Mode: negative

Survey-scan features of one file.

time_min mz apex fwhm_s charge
6.62 471.188 1.7e1 7 -
6.62 162.983 1.5e1 5 -
6.65 112.985 6.1e0 6 -
6.66 134.896 1.3e1 4 -
6.67 146.940 1.9e1 7 -
6.67 103.922 1.4e1 4 -
6.68 645.270 8.8e0 4 -
6.69 144.926 1.2e1 5 -
6.69 207.834 6.1e0 4 -
6.70 603.336 2.4e1 9 -
6.70 174.879 1.5e1 5 -
6.70 751.405 6.1e0 5 -
6.71 587.331 4.1e0 4 -
6.72 183.013 1.4e1 8 -
6.73 102.947 3.0e1 14 -
6.74 145.933 1.7e1 6 -
6.75 134.892 1.3e1 6 -
6.76 101.939 7.1e0 6 -
6.79 677.136 5.1e0 4 -
6.80 174.873 1.4e1 5 -
6.81 469.783 1.0e1 4 -
6.81 187.839 5.9e0 6 -
6.82 100.934 1.8e1 10 -
6.82 123.903 7.1e0 11 -
6.82 105.938 6.6e0 6 -
6.82 190.927 1.3e1 3 -
6.82 151.926 4.1e0 5 -
6.83 115.920 3.7e1 20 -
6.83 777.338 4.1e0 4 -
6.84 102.950 2.5e1 8 -
6.85 605.347 1.3e1 5 -
6.85 216.865 6.1e0 3 -
6.86 103.918 1.4e1 6 -
6.87 117.929 1.7e1 6 -
6.87 218.868 1.2e1 3 -
6.87 145.929 1.3e1 10 -
6.87 178.979 1.1e1 5 -
6.87 114.935 1.0e1 5 -
6.87 123.903 7.1e0 11 -
6.87 122.887 4.3e0 4 -
6.88 134.988 1.3e1 10 -
6.88 549.356 5.1e0 5 -
6.88 104.933 3.0e0 5 -
6.89 100.929 1.4e1 3 -
6.90 117.932 1.6e1 4 -
6.91 112.986 1.1e1 3 -
6.91 479.238 1.0e1 5 -
6.91 199.853 7.7e0 5 -
6.92 173.874 1.4e1 6 -
6.93 172.873 8.6e0 3 -
6.93 190.926 6.2e0 4 -
6.94 146.939 1.8e1 5 -
6.94 134.895 9.1e0 5 -
6.95 144.927 1.2e1 4 -
6.96 122.895 5.1e0 6 -
6.97 821.324 7.1e0 5 -
6.98 136.891 4.2e0 3 -
6.98 115.920 3.1e1 6 -
6.99 125.878 1.8e1 5 -
6.99 128.933 4.1e0 3 -
7.00 100.933 2.1e1 7 -
7.00 101.942 8.1e0 4 -
7.02 123.903 6.1e0 5 -
7.03 103.921 1.6e1 7 -
7.04 162.987 1.2e1 5 -
7.04 127.869 1.0e1 4 -
7.04 112.980 6.1e0 4 -
7.04 118.986 6.1e0 4 -
7.05 206.974 1.5e1 6 -
7.06 174.876 1.3e1 5 -
7.06 135.899 8.1e0 4 -
7.08 102.948 3.1e1 45 -
7.08 114.939 8.1e0 5 -
7.09 125.872 2.0e1 8 -
7.10 144.926 1.4e1 6 -
7.10 134.895 7.1e0 3 -
7.10 290.795 3.0e0 6 -
7.12 162.980 1.3e1 20 -
7.14 112.981 6.1e0 3 -
7.15 117.925 1.6e1 6 -
7.15 335.786 5.1e0 8 -
7.15 141.865 4.1e0 4 -
7.15 115.919 3.6e1 10 -
7.15 103.921 1.3e1 5 -
7.16 127.936 6.1e0 5 -
7.18 100.932 2.4e1 12 -
7.18 145.930 1.2e1 17 -
7.19 115.923 2.8e1 4 -
7.19 263.872 4.4e0 3 -
7.20 134.991 1.5e1 3 -
7.22 272.795 6.6e0 4 -
7.23 127.868 1.2e1 8 -
7.24 101.941 1.0e1 4 -
7.24 689.349 3.0e0 5 -
7.25 102.951 3.1e1 5 -
7.26 206.974 2.0e1 5 -
7.26 162.983 1.2e1 7 -
7.27 146.937 2.4e1 15 -
7.27 118.993 1.1e1 5 -
7.28 178.979 1.4e1 5 -
7.28 114.936 1.1e1 6 -
7.29 187.854 9.1e0 5 -
7.31 123.905 6.1e0 5 -
7.31 122.892 5.1e0 6 -
7.31 141.866 4.1e0 7 -
7.31 163.904 3.0e0 4 -
7.34 174.879 1.0e1 3 -
7.34 129.877 5.4e0 3 -
7.36 112.978 5.1e0 6 -
7.37 125.878 2.3e1 4 -
7.37 103.923 1.9e1 6 -
7.37 146.940 1.7e1 4 -
7.38 458.161 1.6e1 5 -
7.38 101.932 8.0e0 3 -
7.38 378.763 5.1e0 9 -
7.39 262.860 1.3e1 4 -
7.41 102.952 2.3e1 4 -
7.41 174.873 1.7e1 5 -
7.41 134.894 1.2e1 9 -
7.41 217.861 1.0e1 4 -
7.42 114.928 8.8e0 5 -
7.43 134.990 1.4e1 4 -
7.44 162.896 8.1e0 5 -
7.44 160.852 5.1e0 4 -
7.45 206.975 1.7e1 3 -
7.46 115.919 3.7e1 5 -
7.46 122.895 8.1e0 3 -
7.46 170.872 7.9e0 6 -
7.46 172.858 7.1e0 4 -
7.47 127.874 1.4e1 10 -
7.47 183.017 9.6e0 4 -
7.47 197.859 4.1e0 4 -
7.48 144.922 1.9e1 11 -
7.51 162.983 1.2e1 8 -
7.52 262.849 9.1e0 3 -
7.52 129.879 4.1e0 5 -
7.53 101.946 5.1e0 6 -
7.55 173.868 1.8e1 13 -
7.55 125.931 9.1e0 7 -
7.55 134.985 9.1e0 8 -
7.55 216.857 7.1e0 4 -
7.56 134.891 1.2e1 8 -
7.56 123.905 7.1e0 7 -
7.56 352.853 7.1e0 3 -
7.57 118.991 7.1e0 13 -
7.57 125.937 5.1e0 5 -
7.58 142.940 5.1e0 6 -
7.59 117.929 2.3e1 23 -
7.59 103.923 2.0e1 4 -
7.59 545.330 5.1e0 4 -
7.59 112.988 8.1e0 5 -
7.60 135.902 8.8e0 5 -
7.61 170.878 6.1e0 5 -
7.62 134.991 6.1e0 3 -
7.62 159.868 4.3e0 3 -
7.63 144.927 2.0e1 4 -
7.63 190.926 1.1e1 3 -
7.64 183.013 1.6e1 5 -
7.64 174.875 1.3e1 5 -
7.64 114.940 1.0e1 4 -
7.66 125.929 1.1e1 7 -
7.66 112.985 7.5e0 6 -
7.66 104.927 5.1e0 5 -
7.70 146.938 1.9e1 14 -
7.72 100.933 2.7e1 22 -
7.72 183.017 1.0e1 4 -
7.73 379.786 7.1e0 5 -
7.74 145.931 1.7e1 13 -
7.74 128.929 4.1e0 3 -
7.75 352.847 9.1e0 3 -
7.75 127.873 7.4e0 3 -
7.75 125.872 2.0e1 4 -
7.75 187.843 5.1e0 7 -
7.76 110.945 4.1e0 10 -
7.77 190.925 1.1e1 3 -
7.79 117.926 2.5e1 10 -
7.79 135.902 1.1e1 5 -
7.79 123.905 5.1e0 3 -
7.79 126.937 4.1e0 6 -
7.80 137.008 3.7e1 24 -
7.80 103.922 1.5e1 5 -
7.80 162.984 1.0e1 10 -
7.80 217.862 1.0e1 4 -
7.81 125.928 1.7e1 4 -
7.83 145.924 1.2e1 3 -
7.83 114.932 1.1e1 6 -
7.84 105.934 3.0e0 3 -
7.86 125.877 2.2e1 5 -
7.86 110.945 4.1e0 10 -
7.87 134.986 1.0e1 5 -
7.88 117.924 2.1e1 5 -
7.88 114.936 1.9e1 7 -
7.88 162.889 5.1e0 5 -
7.90 163.893 5.1e0 4 -
7.91 175.875 4.1e0 6 -
7.91 187.985 3.0e0 4 -
7.91 187.852 1.0e1 6 -
7.91 118.935 8.1e0 7 -
7.91 151.922 4.1e0 3 -
7.92 129.870 4.7e0 7 -
